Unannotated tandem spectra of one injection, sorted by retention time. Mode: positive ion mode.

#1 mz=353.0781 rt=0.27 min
M/Z  Relative
96.9214  10
146.9725  14
162.0504  13
164.9205  26
169.9857  40
206.0263  14
206.0454  100
214.0061  21
240.1315  8
295.0954  8

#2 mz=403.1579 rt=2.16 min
M/Z  Relative
72.0811  13
86.0965  19
203.1392  7
403.1573  100

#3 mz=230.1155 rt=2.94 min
M/Z  Relative
60.0814  5
70.0655  7
71.0689  5
86.0968  5
109.1254  4
127.0325  10
186.1061  13
212.1649  10
230.1160  100

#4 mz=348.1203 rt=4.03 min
M/Z  Relative
172.9132  6
348.1203  100

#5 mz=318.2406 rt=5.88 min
M/Z  Relative
60.0448  15
105.0693  5
119.0852  4
120.0805  13
126.1438  5
135.1164  6
166.0865  11
318.2429  100

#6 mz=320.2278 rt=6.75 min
M/Z  Relative
106.0791  2
222.8797  2
320.2265  100

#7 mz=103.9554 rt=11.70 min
M/Z  Relative
60.0813  3
62.9294  100

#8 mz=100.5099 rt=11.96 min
M/Z  Relative
57.9352  15
58.9431  4
59.0608  5
59.9306  100
72.9373  17
75.9455  6
89.0019  36
90.9477  11
93.9559  7
98.0072  20

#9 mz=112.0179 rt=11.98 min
M/Z  Relative
70.9421  100
79.9966  2
88.0043  5
88.9524  73
89.0019  90
97.0094  2
98.0072  45
106.9629  22
107.0125  2

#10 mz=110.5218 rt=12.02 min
M/Z  Relative
72.9373  4
77.9989  18
87.0041  100
88.0041  22
90.9476  4
96.0092  6
97.0095  9
108.9582  3

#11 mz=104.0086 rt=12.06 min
M/Z  Relative
60.9869  4
62.9294  45
78.9972  14
97.0076  100
99.0032  8

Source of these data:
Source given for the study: environmental samples
Instrument: Q Exactive
Method: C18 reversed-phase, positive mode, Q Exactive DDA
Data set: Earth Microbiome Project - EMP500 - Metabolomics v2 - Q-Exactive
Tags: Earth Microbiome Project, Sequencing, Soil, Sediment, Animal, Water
